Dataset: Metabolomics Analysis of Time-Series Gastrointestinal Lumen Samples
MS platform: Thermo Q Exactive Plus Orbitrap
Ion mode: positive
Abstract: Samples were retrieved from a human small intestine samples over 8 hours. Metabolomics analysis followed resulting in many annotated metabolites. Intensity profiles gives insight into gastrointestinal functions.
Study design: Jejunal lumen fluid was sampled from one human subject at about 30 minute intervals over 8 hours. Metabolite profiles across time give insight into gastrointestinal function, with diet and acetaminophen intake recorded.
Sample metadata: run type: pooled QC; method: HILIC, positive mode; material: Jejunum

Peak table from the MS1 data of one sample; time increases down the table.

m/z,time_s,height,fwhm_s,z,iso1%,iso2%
262.104,565,1.1e6,3,1,12,-
144.983,565,6.6e5,90,-,-,-
253.086,565,4.3e5,3,-,-,-
295.097,565,3.2e5,2,-,-,-
116.107,566,9.1e5,56,-,-,-
310.177,566,8.5e5,4,1,18,-
503.753,566,2.9e5,3,2,50,-
269.114,566,2.6e5,3,-,-,-
403.256,566,2.5e5,4,-,-,-
74.094,566,2.3e5,4,-,-,-
95.049,566,6.0e5,106,-,-,-
77.039,567,1.5e6,4,-,-,-
550.236,567,8.7e5,2,1,20,-
305.146,567,8.6e5,3,-,-,-
436.241,567,7.9e5,5,1,15,15
325.114,567,4.9e5,3,-,-,-
85.029,567,4.2e5,3,-,-,-
641.235,567,3.7e5,2,-,-,-
161.129,567,3.4e5,5,-,-,-
97.029,567,2.9e5,3,-,-,-
597.800,567,2.8e5,3,2,74,-
127.039,567,2.6e5,3,-,-,-
207.640,567,2.3e5,3,-,-,-
258.109,567,1.2e6,4,1,9,-
257.125,567,1.1e6,3,1,14,-
280.097,567,4.1e5,4,-,-,-
312.167,567,3.5e5,3,-,-,-
341.219,567,3.0e5,4,-,-,-
305.135,567,3.0e5,2,-,-,-
343.124,567,2.6e5,4,-,-,-
68.782,567,2.4e5,3,-,-,-
297.118,568,9.0e5,3,1,12,-
305.126,568,3.9e5,6,-,-,-
397.239,568,3.3e5,4,2,34,-
118.065,568,2.1e6,5,-,-,-
360.151,568,1.1e6,3,1,18,-
388.182,568,9.1e5,3,1,14,-
264.120,568,2.3e5,4,-,-,-
365.106,569,1.8e6,3,1,13,-
310.114,569,2.3e5,8,-,-,-
